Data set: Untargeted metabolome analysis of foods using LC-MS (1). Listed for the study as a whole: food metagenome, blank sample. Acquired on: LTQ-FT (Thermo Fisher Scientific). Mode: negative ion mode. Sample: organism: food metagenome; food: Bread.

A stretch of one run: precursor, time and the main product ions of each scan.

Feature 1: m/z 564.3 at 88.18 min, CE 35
504.5; 118
505.6; 240
506.4; 999

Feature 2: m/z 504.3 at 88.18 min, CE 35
279.3; 999
280.3; 229

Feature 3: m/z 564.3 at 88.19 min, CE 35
504.3; 999

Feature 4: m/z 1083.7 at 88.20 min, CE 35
628.6; 999

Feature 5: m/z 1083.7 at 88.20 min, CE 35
565.5; 507
566.1; 761
644.1; 999
793.9; 189
803.1; 973
806.5; 215

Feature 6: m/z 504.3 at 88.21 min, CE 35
279.3; 999
280.3; 466

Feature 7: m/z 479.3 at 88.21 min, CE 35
281.2; 647
282.3; 999

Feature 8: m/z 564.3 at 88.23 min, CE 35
504.3; 999

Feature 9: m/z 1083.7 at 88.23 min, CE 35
450.6; 332
633.8; 999
1025.6; 260

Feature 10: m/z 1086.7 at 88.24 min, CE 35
1006.0; 999

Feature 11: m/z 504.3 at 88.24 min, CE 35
279.3; 713
280.3; 999
281.2; 736

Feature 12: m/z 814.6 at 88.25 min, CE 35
279.3; 206
295.3; 82
504.4; 999
726.4; 65

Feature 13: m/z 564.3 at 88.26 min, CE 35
504.4; 999

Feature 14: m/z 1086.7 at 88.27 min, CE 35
689.1; 999

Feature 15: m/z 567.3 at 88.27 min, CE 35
504.5; 109
505.5; 289
506.4; 988
507.3; 999

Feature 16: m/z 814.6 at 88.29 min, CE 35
279.3; 253
295.2; 130
504.4; 999
755.6; 43

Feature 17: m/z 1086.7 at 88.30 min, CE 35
1065.7; 999
1068.5; 409

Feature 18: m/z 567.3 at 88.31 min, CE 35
505.4; 173
506.5; 347
507.4; 999

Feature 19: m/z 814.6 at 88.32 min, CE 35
279.3; 163
295.3; 82
504.3; 999

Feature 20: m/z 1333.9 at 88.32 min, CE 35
1312.8; 999

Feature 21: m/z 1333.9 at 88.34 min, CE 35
1312.7; 999

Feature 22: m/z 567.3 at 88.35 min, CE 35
505.4; 192
506.5; 417
507.4; 999

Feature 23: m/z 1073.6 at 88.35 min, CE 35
554.0; 999

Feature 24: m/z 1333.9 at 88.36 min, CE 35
1333.9; 999

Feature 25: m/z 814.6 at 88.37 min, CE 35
279.3; 208
295.2; 85
504.4; 999
505.4; 233

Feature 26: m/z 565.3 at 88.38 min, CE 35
504.3; 999
505.4; 108

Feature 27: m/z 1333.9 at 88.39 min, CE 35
1066.7; 999

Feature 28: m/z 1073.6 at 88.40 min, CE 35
973.2; 999

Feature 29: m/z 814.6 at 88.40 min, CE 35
279.3; 191
280.3; 55
295.2; 84
504.3; 999
505.3; 305

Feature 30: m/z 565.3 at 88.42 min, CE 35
504.3; 999
505.3; 51

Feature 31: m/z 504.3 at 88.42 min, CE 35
279.3; 999

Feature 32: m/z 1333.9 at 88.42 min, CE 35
504.3; 999
606.3; 351

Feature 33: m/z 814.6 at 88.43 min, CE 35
279.3; 271
280.3; 78
295.2; 99
504.4; 999
505.4; 391

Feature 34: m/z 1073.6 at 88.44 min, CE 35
555.4; 999

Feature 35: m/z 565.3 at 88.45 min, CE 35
504.3; 999
505.4; 45

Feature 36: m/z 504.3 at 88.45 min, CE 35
279.3; 999

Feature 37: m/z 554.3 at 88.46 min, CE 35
504.1; 999
504.8; 287

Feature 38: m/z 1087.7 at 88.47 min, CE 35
529.6; 999

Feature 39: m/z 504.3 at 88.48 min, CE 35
279.3; 999

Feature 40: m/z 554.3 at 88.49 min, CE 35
504.4; 999
509.5; 172
517.3; 396
536.2; 265

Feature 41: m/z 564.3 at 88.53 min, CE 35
504.3; 88
505.5; 304
506.4; 999

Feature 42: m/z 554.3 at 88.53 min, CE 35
504.3; 999
535.4; 101

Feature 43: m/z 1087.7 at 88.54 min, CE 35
1069.5; 999

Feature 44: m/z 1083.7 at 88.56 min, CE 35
504.6; 999

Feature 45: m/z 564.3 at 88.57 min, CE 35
504.4; 92
505.5; 267
506.4; 999

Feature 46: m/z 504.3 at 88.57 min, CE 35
279.3; 999
280.2; 482

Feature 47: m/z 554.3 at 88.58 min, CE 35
213.1; 50
394.8; 43
504.5; 999
505.4; 619
506.4; 294
511.7; 68

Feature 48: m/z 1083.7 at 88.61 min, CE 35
505.4; 999
821.5; 844
1024.9; 981

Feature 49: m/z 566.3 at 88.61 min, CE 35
504.3; 87
505.5; 354
506.4; 999

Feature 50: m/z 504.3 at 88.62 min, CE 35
279.3; 999
280.2; 316

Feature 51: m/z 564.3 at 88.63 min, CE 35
504.3; 999

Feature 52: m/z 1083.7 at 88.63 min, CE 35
505.1; 719
564.7; 999
790.6; 627

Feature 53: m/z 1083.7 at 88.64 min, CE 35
466.5; 265
558.5; 464
565.5; 460
729.8; 173
741.5; 241
855.4; 999
1070.2; 626

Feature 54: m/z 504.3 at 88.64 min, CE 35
279.3; 999
280.3; 560

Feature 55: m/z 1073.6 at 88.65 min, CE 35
450.8; 999
641.1; 280

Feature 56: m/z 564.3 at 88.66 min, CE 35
504.3; 999

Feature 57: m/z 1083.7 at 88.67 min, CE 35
505.1; 733
566.3; 999
902.4; 587

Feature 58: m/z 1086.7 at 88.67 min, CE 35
565.2; 577
997.5; 999

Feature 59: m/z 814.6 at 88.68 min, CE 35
279.3; 165
295.2; 98
504.4; 999

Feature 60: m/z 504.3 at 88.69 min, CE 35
279.3; 636
280.3; 999
281.3; 759

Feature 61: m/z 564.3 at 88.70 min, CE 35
504.3; 999

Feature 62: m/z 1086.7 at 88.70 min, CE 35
1066.1; 999

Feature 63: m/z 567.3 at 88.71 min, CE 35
505.4; 177
506.4; 360
507.4; 999

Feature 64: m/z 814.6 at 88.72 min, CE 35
279.3; 240
295.3; 102
504.4; 999
727.5; 42

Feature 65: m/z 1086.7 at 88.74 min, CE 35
970.5; 999

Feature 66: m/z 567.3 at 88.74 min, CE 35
505.4; 180
506.4; 332
507.3; 999

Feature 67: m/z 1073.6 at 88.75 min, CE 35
1055.3; 999

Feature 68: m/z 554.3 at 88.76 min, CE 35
394.3; 292
504.4; 999
505.4; 607
506.3; 73
538.5; 93

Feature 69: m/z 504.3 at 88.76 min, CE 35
279.2; 656
280.2; 869
281.2; 999

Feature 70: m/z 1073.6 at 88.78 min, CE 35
439.2; 415
654.7; 999

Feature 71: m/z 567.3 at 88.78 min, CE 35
505.3; 148
506.4; 256
507.4; 999

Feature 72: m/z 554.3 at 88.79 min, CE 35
504.3; 999
505.5; 153
506.4; 116

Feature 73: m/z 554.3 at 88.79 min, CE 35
329.5; 43
504.4; 292
505.4; 999
519.4; 170
536.0; 67
537.7; 47

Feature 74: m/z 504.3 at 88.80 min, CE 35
279.3; 636
280.3; 999
281.3; 718

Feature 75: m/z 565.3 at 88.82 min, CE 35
504.3; 999
505.3; 47

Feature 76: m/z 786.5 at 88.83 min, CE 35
283.3; 46
417.3; 45
419.4; 116
699.5; 999

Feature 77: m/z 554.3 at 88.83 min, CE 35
331.1; 171
355.7; 281
504.4; 999
505.2; 583
526.3; 101

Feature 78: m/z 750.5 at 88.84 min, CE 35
227.0; 41
690.4; 999

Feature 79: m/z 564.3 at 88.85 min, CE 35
504.3; 999
505.3; 78

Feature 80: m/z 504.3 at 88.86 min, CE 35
279.3; 999

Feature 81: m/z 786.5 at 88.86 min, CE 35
283.3; 47
419.5; 117
699.5; 999

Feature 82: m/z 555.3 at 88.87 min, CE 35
504.4; 999
505.4; 284
536.5; 50

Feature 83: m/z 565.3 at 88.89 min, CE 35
504.3; 999
505.4; 83

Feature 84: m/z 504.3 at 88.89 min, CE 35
279.2; 999

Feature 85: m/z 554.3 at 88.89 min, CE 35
504.4; 999

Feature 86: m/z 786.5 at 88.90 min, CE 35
283.3; 55
419.4; 159
437.3; 46
698.9; 52
699.5; 999

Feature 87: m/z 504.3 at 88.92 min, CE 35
279.2; 999

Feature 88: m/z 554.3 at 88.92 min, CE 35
296.5; 46
464.3; 63
504.4; 999
535.4; 78

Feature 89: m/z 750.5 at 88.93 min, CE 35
660.8; 183
690.5; 999

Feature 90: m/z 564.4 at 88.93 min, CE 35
504.3; 999

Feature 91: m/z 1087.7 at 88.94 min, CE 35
1040.9; 164
1064.6; 999

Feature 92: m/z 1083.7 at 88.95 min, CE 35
498.6; 999

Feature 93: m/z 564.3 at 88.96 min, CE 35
504.4; 129
505.5; 266
506.4; 999

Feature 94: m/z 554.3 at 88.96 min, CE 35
504.3; 999
510.5; 46

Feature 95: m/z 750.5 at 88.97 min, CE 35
255.1; 76
283.1; 43
591.8; 97
690.6; 999

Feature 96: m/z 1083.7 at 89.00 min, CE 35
504.4; 541
505.2; 999
686.9; 526
805.5; 280
952.8; 379

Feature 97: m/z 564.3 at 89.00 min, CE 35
504.3; 88
505.5; 302
506.5; 999

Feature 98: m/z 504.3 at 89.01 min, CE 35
279.3; 999
280.3; 234

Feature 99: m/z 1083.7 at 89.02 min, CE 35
558.1; 999

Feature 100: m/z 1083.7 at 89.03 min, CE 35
504.3; 907
564.3; 999
1004.8; 161
1023.5; 314
1024.3; 138

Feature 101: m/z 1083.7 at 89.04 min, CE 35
505.2; 999
565.3; 350
774.6; 328
873.8; 373
1009.6; 442
1024.9; 868

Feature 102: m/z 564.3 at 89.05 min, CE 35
504.4; 107
505.5; 308
506.4; 999

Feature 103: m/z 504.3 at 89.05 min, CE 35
279.3; 999
280.3; 241

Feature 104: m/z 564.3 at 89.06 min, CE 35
504.3; 999

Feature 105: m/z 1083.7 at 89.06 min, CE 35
504.4; 933
505.3; 83
563.6; 221
564.3; 999
565.1; 148
1023.3; 565

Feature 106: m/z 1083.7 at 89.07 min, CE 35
504.4; 999
787.1; 131
1025.1; 172

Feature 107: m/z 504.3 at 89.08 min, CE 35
279.3; 999
280.3; 252

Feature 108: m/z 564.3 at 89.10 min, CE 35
504.3; 999

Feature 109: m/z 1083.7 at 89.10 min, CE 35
504.6; 754
564.3; 935
565.3; 999
743.7; 659
805.4; 572
1068.1; 370

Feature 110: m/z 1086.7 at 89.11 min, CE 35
565.2; 371
981.3; 999
1026.4; 945

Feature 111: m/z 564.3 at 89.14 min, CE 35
504.3; 999

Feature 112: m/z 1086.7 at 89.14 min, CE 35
566.7; 999
567.5; 457

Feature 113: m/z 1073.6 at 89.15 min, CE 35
793.6; 999

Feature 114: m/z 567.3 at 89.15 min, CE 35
505.2; 223
506.4; 469
507.3; 999

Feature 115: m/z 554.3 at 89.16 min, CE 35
504.3; 999
505.1; 41
506.4; 184

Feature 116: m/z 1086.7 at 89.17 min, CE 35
565.4; 999

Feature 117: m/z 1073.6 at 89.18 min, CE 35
999.5; 999

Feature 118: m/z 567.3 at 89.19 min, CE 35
505.2; 177
506.3; 265
507.4; 999
